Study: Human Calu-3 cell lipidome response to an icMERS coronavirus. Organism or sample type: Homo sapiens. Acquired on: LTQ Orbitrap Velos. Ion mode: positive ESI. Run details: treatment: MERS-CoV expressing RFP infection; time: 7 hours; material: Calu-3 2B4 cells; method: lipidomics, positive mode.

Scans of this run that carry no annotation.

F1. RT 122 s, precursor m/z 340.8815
# abundant
323.1307
# less abundant
129.0606, 239.1938, 255.2810, 281.1367, 298.0899, 300.1042, 315.3213, 325.0968, 325.9630

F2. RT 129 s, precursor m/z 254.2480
# abundant
219.2286, 237.1611
# less abundant
236.1324
# low abundance
123.1568, 135.0525, 149.1686, 195.2218, 198.1710, 212.2088, 238.1784

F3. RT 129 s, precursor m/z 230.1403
# abundant
213.0951
# less abundant
128.8921, 141.0346, 170.1240, 187.9503, 212.0878
# low abundance
142.9214, 158.0301, 168.8710, 189.9489

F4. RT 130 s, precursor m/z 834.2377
# abundant
355.1144, 356.0649, 357.1198, 431.1906, 747.5844
# less abundant
342.0033, 519.2166, 649.6678, 749.1230, 789.6260

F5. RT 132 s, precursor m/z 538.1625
# abundant
521.1639
# less abundant
505.1631, 519.7560
# low abundance
281.0656, 282.3436, 299.1679, 353.2140, 459.0937, 477.8856, 511.7531

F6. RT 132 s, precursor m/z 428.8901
# abundant
318.9427, 341.0709
# less abundant
208.9779, 411.2126
# low abundance
269.1910, 343.1565, 358.8582, 369.0885, 384.8000, 410.4391

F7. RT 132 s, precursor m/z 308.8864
# abundant
291.0596
# less abundant
191.0639, 207.0757, 229.1500, 249.1322, 251.2303, 262.3297, 264.1976, 267.9861, 291.8262

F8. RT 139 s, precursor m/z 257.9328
# abundant
240.2617, 241.2679
# less abundant
132.9909, 193.0097, 199.0021, 227.2603, 239.1400
# low abundance
131.0979, 172.9224, 230.1807

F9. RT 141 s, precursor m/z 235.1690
# abundant
179.2108, 217.1759
# less abundant
177.1815, 192.1799, 193.2087
# low abundance
95.0316, 128.8425, 163.9951, 207.1602, 218.1193

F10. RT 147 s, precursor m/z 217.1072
# abundant
155.0391, 172.9641, 199.1085
# less abundant
129.0608, 157.1009
# low abundance
111.0100, 143.9879, 158.0101, 173.8683, 181.0491

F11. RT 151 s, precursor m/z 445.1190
# abundant
429.1432
# less abundant
325.2809, 427.0079
# low abundance
365.1335, 382.8452, 401.1706, 418.9109, 423.1017, 428.2244, 436.8388

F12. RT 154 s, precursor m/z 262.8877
# abundant
142.9383, 164.9202
# less abundant
262.8878
# low abundance
137.8301, 171.1217, 195.8183, 245.2270

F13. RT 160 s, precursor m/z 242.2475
# abundant
242.2477
# low abundance
91.1230, 94.0172, 153.0516, 162.9049, 195.9727, 232.9471

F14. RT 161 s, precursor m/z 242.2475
# abundant
224.2269, 225.1480
# less abundant
153.1198, 206.1126
# low abundance
99.0164, 123.0000, 171.1951, 184.1668, 196.1995, 197.1236

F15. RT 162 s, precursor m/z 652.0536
# abundant
449.0693, 634.4711, 635.5501
# less abundant
479.2186, 480.2696, 524.1991, 554.1187, 558.9604, 593.3654, 642.6182

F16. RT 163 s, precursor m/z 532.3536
# abundant
375.1714, 431.2335
# less abundant
487.2963
# low abundance
319.1085, 532.3539

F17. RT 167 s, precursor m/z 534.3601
# abundant
376.1745, 377.1777, 432.2372, 433.2397, 489.3027
# less abundant
375.1718
# low abundance
272.1685, 431.2279, 488.3010, 534.3574

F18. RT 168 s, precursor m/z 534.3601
# abundant
489.2990
# less abundant
432.2737, 433.2624, 488.3538
# low abundance
431.2868, 487.4312

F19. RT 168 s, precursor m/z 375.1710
# abundant
263.0464, 319.1088, 375.1716

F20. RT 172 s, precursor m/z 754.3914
# abundant
268.0561, 737.5696
# less abundant
392.3968, 673.4233, 691.6409, 709.4572, 719.6238, 736.5981
# low abundance
309.2613, 745.8872

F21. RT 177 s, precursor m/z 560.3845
# abundant
497.2744, 515.3095, 543.3967
# less abundant
479.2527, 483.3365, 487.4058, 525.1576, 542.4948, 551.6802
# low abundance
549.3552

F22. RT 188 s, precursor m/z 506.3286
# abundant
376.1747, 377.1776, 433.2403
# less abundant
489.3032
# low abundance
123.0800, 320.1115, 321.1144, 375.1706, 387.1718, 432.2359

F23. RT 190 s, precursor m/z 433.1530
# abundant
377.1642
# less abundant
279.0961, 321.0080, 376.3161, 416.2809
# low abundance
215.1183, 222.9798, 244.9702, 378.0799, 415.3595

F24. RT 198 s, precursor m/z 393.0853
# abundant
228.9523, 311.0830, 333.2862, 337.0233
# less abundant
140.0510, 226.9495, 279.1540, 334.8851, 375.2929, 384.7735

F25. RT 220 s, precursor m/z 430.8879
# abundant
318.9156, 320.8971
# less abundant
343.0922
# low abundance
208.8436, 210.9356, 340.9380, 342.1654, 375.2144, 413.0033, 413.7349

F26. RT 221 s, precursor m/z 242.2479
# abundant
224.1518, 225.1162
# less abundant
168.0930, 197.1956, 200.8325
# low abundance
196.1308, 198.9507, 207.2108, 210.1926, 214.2516

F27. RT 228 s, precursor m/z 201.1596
# abundant
74.0343, 138.0812, 156.0753, 171.0984
# less abundant
102.0707, 123.0662, 168.1555, 173.0957, 183.1469, 184.1211

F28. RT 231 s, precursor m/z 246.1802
# abundant
201.0502
# less abundant
187.0400
# low abundance
60.0763, 84.9405, 149.0379, 171.1637, 219.1555, 228.1330, 229.2242

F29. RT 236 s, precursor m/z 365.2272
# abundant
145.9057, 271.8203, 290.0726

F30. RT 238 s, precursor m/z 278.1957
# abundant
215.1011, 261.3250
# less abundant
123.0390, 129.0235, 243.0888, 260.2519
# low abundance
128.0913, 192.1938, 203.0838, 233.1964

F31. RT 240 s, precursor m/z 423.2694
# abundant
405.4559, 406.1963, 415.4659
# less abundant
209.9757, 237.2072, 338.1227, 350.1449, 351.1456, 361.3957, 363.2977

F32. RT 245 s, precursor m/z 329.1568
# abundant
197.0219, 255.1253
# less abundant
123.0059, 136.8924, 181.0855, 183.0393, 195.1087, 253.0575, 269.1481, 311.2355

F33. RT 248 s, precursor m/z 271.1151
# abundant
156.0685, 197.0829, 225.1487
# less abundant
74.1047, 123.0891, 137.0201, 138.9940, 183.0670, 253.2996, 254.3169

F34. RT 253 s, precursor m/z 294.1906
# abundant
277.2161
# less abundant
121.1007, 259.2052
# low abundance
93.9451, 149.1307, 194.1778, 215.2399, 226.2747, 242.2328, 268.7866

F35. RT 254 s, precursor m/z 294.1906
# abundant
276.2157, 277.2056
# less abundant
123.1129, 170.2068, 220.2036, 231.2002, 237.2441, 249.1923, 259.2620
# low abundance
181.1632

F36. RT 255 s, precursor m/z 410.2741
# abundant
329.2645, 347.1541, 392.2739
# less abundant
111.0750, 122.9884, 141.1179, 295.1628, 313.1894, 365.1090, 393.3015

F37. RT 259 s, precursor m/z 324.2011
# abundant
193.0899, 306.1574, 307.2383
# less abundant
237.1427, 265.1452, 267.0649, 271.2590, 289.2209, 290.2417, 308.3066

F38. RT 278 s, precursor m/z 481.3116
# abundant
405.3772, 423.3206
# less abundant
123.1083, 155.0447, 157.1042, 369.1888, 387.3695, 404.7469, 437.5159, 463.3946

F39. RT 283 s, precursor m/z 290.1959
# abundant
273.1595
# less abundant
255.2066, 272.1453
# low abundance
127.0604, 170.1497, 171.2080, 209.0662, 227.0470, 237.2144, 274.2163

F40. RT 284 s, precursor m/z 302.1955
# abundant
257.0216, 284.1650, 285.1464, 302.1985
# less abundant
179.1058, 181.0219, 239.1583, 257.8258, 266.2418, 275.1404

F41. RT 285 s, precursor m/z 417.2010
# abundant
329.1979, 372.1234, 399.3354
# less abundant
183.0769, 215.1416, 255.1247, 269.1902, 333.2591, 357.1896, 400.3737

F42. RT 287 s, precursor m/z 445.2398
# abundant
195.0795, 253.1226, 313.1779, 371.2541, 385.3658, 429.1129
# less abundant
239.1634, 255.0049, 311.2492, 428.4307

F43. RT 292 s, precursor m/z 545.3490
# abundant
486.1145, 526.9894
# less abundant
289.1021, 357.1831, 459.3299, 469.4479, 488.0320, 518.9377, 536.3040, 536.9221

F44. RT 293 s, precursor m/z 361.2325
# abundant
253.1088, 259.2365, 343.2490, 344.2067
# less abundant
195.0535, 287.1745, 301.1356, 305.2517, 307.0856, 333.3083

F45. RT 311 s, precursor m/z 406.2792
# abundant
304.1647, 322.1758
# less abundant
97.0641, 220.1071
# low abundance
128.9524, 148.0748, 194.9526, 278.0491

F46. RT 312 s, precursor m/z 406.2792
# abundant
304.1682
# less abundant
343.1775, 361.2032, 388.2416
# low abundance
141.0258, 167.0796, 305.2721, 309.2299, 325.2370, 389.2085

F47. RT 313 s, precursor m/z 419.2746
# abundant
275.2556, 374.3362, 401.4370
# less abundant
127.1384, 292.2423, 361.0003, 363.1803, 384.3676, 402.2645, 403.1699

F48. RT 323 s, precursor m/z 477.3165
# abundant
419.4750, 459.4003, 460.3652
# less abundant
365.3900, 378.2767, 401.3355, 414.9951, 421.3806, 433.0427, 469.3019

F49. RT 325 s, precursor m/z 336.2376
# abundant
262.2665, 318.2297, 319.2007
# less abundant
222.2227, 259.0322, 273.1534, 290.2119, 291.2503, 293.9507, 294.9541

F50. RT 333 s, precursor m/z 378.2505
# abundant
292.2017, 360.2276
# low abundance
128.9539, 180.0555, 191.9325, 277.1569, 326.2484

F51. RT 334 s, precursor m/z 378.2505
# abundant
292.2351, 360.2884
# less abundant
361.1812
# low abundance
123.1002, 193.0490, 267.1333, 293.1518, 318.0945, 333.2823, 334.2720

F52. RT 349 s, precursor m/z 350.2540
# abundant
292.2467, 332.2797
# less abundant
224.1822, 251.1932, 265.2491, 266.1432, 305.2269, 308.2622, 314.2541, 333.3152

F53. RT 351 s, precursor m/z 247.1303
# abundant
219.2310, 229.1613
# less abundant
124.0641, 135.0847, 149.0117, 177.1681, 189.1497, 191.0216, 201.2169, 205.2075

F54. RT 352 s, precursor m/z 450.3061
# abundant
392.3546, 395.2187, 405.2473, 432.2740, 433.3389
# less abundant
123.0355, 363.4451, 376.3473, 387.3728, 406.2545

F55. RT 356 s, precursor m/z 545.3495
# abundant
460.9342, 471.3882, 485.2925, 510.1181, 527.1545, 528.0857
# less abundant
181.1187, 271.2097, 415.2687, 425.3852

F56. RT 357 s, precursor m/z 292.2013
# abundant
257.2199, 274.1757, 275.1898
# less abundant
170.0714
# low abundance
163.1101, 177.1456, 184.1625, 193.9428, 208.8544, 215.1422

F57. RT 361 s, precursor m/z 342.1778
# abundant
91.0617, 324.2636, 325.2762
# less abundant
92.0233, 171.2147, 202.1315, 253.2464, 297.2715, 307.2861, 311.1235

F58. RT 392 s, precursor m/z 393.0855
# abundant
337.0232, 348.2275, 393.0857
# less abundant
292.2012, 293.2049
# low abundance
163.0149, 175.0149, 239.0466, 369.7396

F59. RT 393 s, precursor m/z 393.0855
# abundant
293.1524, 337.0190, 348.2285
# less abundant
292.1799
# low abundance
279.1321, 333.1879, 338.0565, 349.9797, 375.2952, 376.3280

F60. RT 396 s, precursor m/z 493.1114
# abundant
493.1120
# less abundant
102.1276
# low abundance
150.8542, 165.0152, 182.1980, 182.8884, 203.9173, 292.2118, 294.9865, 385.8160

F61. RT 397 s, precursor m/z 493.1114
# abundant
475.3175
# less abundant
388.2863, 419.4381, 433.3346, 435.0251, 449.2137, 457.3766, 461.4049, 476.4122
# low abundance
123.1631

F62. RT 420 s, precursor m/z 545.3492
# abundant
343.1089, 429.4063, 457.4861, 469.3287, 501.0992, 510.5486, 527.4351, 528.4731, 536.4364
# less abundant
392.3204

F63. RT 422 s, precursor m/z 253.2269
# abundant
235.1640
# less abundant
175.0016, 193.1126, 197.1362, 211.1292, 217.1389, 225.2553, 236.1519
# low abundance
177.1935, 195.1657

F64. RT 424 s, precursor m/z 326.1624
# abundant
250.9666, 308.3075, 309.2692
# less abundant
183.0649, 243.2630, 267.2426, 281.2413, 284.2501, 290.2756, 291.2966

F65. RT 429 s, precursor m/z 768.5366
# abundant
670.5488, 684.3345, 694.9626, 751.4924, 760.1286
# less abundant
393.4443, 465.3389, 485.3850, 683.0302, 745.9904

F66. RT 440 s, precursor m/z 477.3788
# abundant
102.0602, 376.2368
# less abundant
377.3296, 378.3366, 459.2825
# low abundance
393.2397, 417.1698, 419.2582, 460.4472, 468.8846

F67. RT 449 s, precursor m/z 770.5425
# abundant
466.3573, 509.4658, 585.6551, 673.2171, 711.2668, 727.3870, 752.6022
# less abundant
465.3404, 532.4449, 713.2675

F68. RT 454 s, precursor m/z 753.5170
# abundant
376.2585, 377.2624, 378.2651
# low abundance
111.9150, 320.2152, 355.2212, 400.3309, 427.7253, 579.0241, 726.7897

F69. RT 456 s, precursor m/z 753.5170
# abundant
376.3092, 377.2962, 378.3034

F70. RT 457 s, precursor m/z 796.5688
# abundant
398.3425, 493.4188, 734.2416, 752.2280, 755.0807, 778.0974
# less abundant
483.0097, 531.4291, 569.1805, 611.8651

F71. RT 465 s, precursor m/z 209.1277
# abundant
126.0259, 191.0905
# less abundant
123.0802, 134.9973, 149.0900, 163.1314, 167.0954, 192.1556
# low abundance
108.1324, 173.1642

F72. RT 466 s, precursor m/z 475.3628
# abundant
100.1116, 376.2586
# less abundant
475.3613

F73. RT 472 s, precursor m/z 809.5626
# abundant
603.7207, 624.6186, 723.3717, 778.7750
# less abundant
208.0348, 526.3475, 707.8244, 712.8333, 791.4304, 792.8477

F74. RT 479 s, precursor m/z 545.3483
# abundant
170.0879, 471.4772, 485.2556, 487.2011, 527.3412, 528.3949
# less abundant
376.4292, 443.3481, 460.2155, 510.3133

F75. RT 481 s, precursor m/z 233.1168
# abundant
205.1313, 215.1866, 233.1133
# less abundant
135.1095, 149.0312, 172.9481, 177.0414, 187.1892, 191.1369
# low abundance
189.1795

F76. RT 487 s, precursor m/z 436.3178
# abundant
377.2614, 436.3156
# less abundant
128.9537, 376.2559, 378.2655
# low abundance
138.8862, 221.1372, 260.7224, 370.4403, 402.6834

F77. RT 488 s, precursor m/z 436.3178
# abundant
377.3340
# less abundant
376.3344, 378.2814, 418.3893, 419.2296
# low abundance
316.2974, 327.1197, 363.3874, 391.3657, 428.1289

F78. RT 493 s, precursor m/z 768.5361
# abundant
393.3341
# less abundant
186.1791, 376.3902, 441.2050, 470.3181, 671.2595, 750.0284, 751.8643
# low abundance
517.0146, 732.6107

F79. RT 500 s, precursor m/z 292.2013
# abundant
209.0226, 275.1821
# less abundant
210.0369, 257.2357, 274.1751
# low abundance
184.1601, 215.1900, 219.1432, 248.0368, 264.2699

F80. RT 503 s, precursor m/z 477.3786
# abundant
102.0580, 376.3437
# less abundant
377.3488, 378.4351, 459.3624, 460.4464
# low abundance
419.3662, 432.2303, 434.2112, 441.3247

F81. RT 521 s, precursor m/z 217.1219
# abundant
154.9968, 157.0952, 173.0795, 175.1204, 189.1506, 199.0649
# less abundant
135.1120, 147.0905, 161.1848, 200.1249

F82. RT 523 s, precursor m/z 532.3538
# abundant
375.1714, 431.2336
# less abundant
487.2964
# low abundance
319.1087, 532.3527

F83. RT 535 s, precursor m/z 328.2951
# abundant
206.0465, 252.9905, 310.3039, 311.2179
# less abundant
205.1110, 240.2764, 251.0705, 252.1961, 283.2227, 293.2781

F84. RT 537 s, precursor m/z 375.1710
# abundant
319.1086, 375.1714
# less abundant
263.0462

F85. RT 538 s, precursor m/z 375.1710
# abundant
319.0908
# low abundance
263.0103, 293.1902, 302.2047, 320.1289, 357.2914, 358.2294

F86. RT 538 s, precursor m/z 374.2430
# abundant
263.0462, 319.1085, 374.2412
# low abundance
99.0070, 128.9535, 137.9899, 187.1142, 188.7959, 330.9600

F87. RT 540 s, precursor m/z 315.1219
# abundant
252.3002, 297.2351
# less abundant
246.1561, 257.1445, 259.2472, 279.2787, 283.2249, 298.2255
# low abundance
187.1668, 269.2208

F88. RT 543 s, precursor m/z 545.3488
# abundant
485.6535, 487.2212, 527.4775
# less abundant
257.1283, 397.4202, 413.3517, 451.3087, 461.3570, 471.4402, 528.5740

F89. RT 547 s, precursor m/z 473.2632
# abundant
455.3492, 456.2851
# less abundant
389.0811, 413.4106, 415.4586, 417.2764, 438.4066
# low abundance
388.2032, 429.1665, 459.2037

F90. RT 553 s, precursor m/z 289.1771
# abundant
289.1763
# less abundant
106.0860
# low abundance
90.8772, 107.0895, 149.0594, 227.1996, 228.2027, 243.1739, 271.1295, 272.2002

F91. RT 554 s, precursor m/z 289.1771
# abundant
106.0526, 271.2811
# less abundant
149.0398, 204.9754, 228.2374, 229.1604, 231.2359, 243.2203, 244.9806, 272.1674

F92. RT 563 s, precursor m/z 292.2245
# abundant
275.2139
# less abundant
257.2048, 274.2464
# low abundance
149.0956, 155.9896, 159.0773, 166.1078, 170.1252, 220.2163, 239.2186

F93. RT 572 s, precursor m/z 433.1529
# abundant
377.0689, 433.1552
# less abundant
279.0605, 321.0050
# low abundance
215.0624, 222.9802, 244.9327, 335.1559, 378.1762, 388.2000

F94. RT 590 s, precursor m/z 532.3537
# abundant
375.1713, 431.2335
# less abundant
487.2958
# low abundance
128.1062, 128.9538, 146.1173, 285.6872, 319.1107, 459.1046, 532.3557

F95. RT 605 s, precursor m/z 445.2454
# abundant
429.1120
# less abundant
427.2955, 445.2410
# low abundance
341.0393, 360.1904, 383.3851, 385.1867, 387.2831, 403.1100, 437.2165

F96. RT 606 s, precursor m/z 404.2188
# abundant
359.4247, 386.2824, 387.3117
# less abundant
233.0704, 306.7802, 317.2742, 318.3104, 341.2312, 369.3323, 396.0164

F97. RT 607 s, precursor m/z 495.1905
# abundant
313.1193, 369.1818, 439.1273, 495.1899
# less abundant
127.0152, 181.0258, 283.1089
# low abundance
179.0467, 195.0410, 209.0574

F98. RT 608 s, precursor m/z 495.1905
# abundant
439.1322
# less abundant
369.1848
# low abundance
379.2769, 383.1706, 410.2484, 413.1284, 440.1251, 459.4283, 477.4414, 486.7903

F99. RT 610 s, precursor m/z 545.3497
# abundant
501.7646, 527.3008, 528.4414
# less abundant
441.7397, 460.4698, 463.1265, 485.3320, 500.7307, 509.2133, 510.4354

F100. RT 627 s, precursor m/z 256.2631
# abundant
220.1577, 239.2309
# less abundant
185.0785, 203.1456, 215.1386, 221.1568, 238.2817
# low abundance
97.0702, 213.9484, 228.2575

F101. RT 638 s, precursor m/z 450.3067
# abundant
392.2869
# less abundant
394.1842, 432.2808, 433.2771
# low abundance
345.3126, 365.1067, 366.3003, 393.2557, 405.3205, 415.4352

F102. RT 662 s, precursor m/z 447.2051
# abundant
165.0307, 353.1870, 447.2049
# less abundant
128.9536, 149.0232, 297.1250, 391.1431
# low abundance
241.0619, 323.9881, 382.3406

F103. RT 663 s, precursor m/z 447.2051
# abundant
141.1299, 289.1049, 391.1618, 429.3232, 431.1175
# less abundant
85.0469, 307.1785, 353.2286, 403.3050, 430.2473

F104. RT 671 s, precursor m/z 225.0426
# abundant
105.0562, 207.1675, 209.0566
# less abundant
97.1157, 109.1496, 151.1534, 165.0678, 179.1696, 189.1187
# low abundance
121.0031

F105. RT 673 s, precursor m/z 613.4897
# abundant
318.2838, 568.5767, 595.7351
# less abundant
356.2125, 357.1361, 358.1384, 496.3196, 569.8844, 578.4103, 596.5164

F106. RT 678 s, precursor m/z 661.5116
# abundant
522.4268, 643.5590
# less abundant
474.3960
# low abundance
523.2295, 531.5083, 549.4657, 576.2524, 587.5143, 614.7106, 644.6519

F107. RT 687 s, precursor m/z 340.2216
# abundant
322.2648, 338.2797
# less abundant
240.1384, 280.2985, 323.2596
# low abundance
216.1465, 219.2069, 295.2722, 300.2682, 325.1254

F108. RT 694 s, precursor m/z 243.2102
# abundant
173.1547, 187.1849, 201.1584, 215.2343
# less abundant
131.0551, 145.0526, 147.1470, 159.0840, 161.1942, 225.1441

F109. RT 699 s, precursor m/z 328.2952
# abundant
292.2242
# less abundant
98.9836, 226.8857, 311.2391
# low abundance
174.9904

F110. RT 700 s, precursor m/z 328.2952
# abundant
252.9667, 292.3297, 310.2487, 311.2690
# less abundant
174.9411, 209.0443, 251.0092, 293.2434
# low abundance
247.1459, 269.1401

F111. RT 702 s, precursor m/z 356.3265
# abundant
256.2115, 338.2578, 339.2673
# less abundant
268.3110, 282.2626, 300.3441, 310.3438, 311.2668, 318.3976, 325.9290

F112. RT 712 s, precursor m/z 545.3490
# abundant
461.1697, 483.0777, 485.1808, 501.1498, 502.2518, 527.3061, 528.4456
# less abundant
121.0837, 249.8876, 460.1500

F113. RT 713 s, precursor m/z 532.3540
# abundant
375.1716, 431.2338
# less abundant
487.2966
# low abundance
319.1089, 532.3539

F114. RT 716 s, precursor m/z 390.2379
# abundant
306.1922
# less abundant
307.1385
# low abundance
223.1110, 362.3062, 372.3729

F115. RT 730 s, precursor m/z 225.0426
# abundant
190.2193, 207.1947, 208.1550, 209.0226
# less abundant
105.0417, 109.0850, 123.0439, 151.0500, 165.2041, 179.1963

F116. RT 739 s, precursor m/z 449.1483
# abundant
393.0898
# less abundant
432.2523
# low abundance
291.1047, 390.3824, 391.3540, 394.1153, 403.3992, 413.4059, 414.3882, 431.2695

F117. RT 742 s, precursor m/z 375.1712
# abundant
319.1087, 375.1714
# less abundant
263.0463

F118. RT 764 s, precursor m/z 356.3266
# abundant
318.3421, 338.3694
# less abundant
234.2767, 269.1066, 320.3951, 339.3380
# low abundance
190.1692, 256.1262, 286.1205, 297.2063
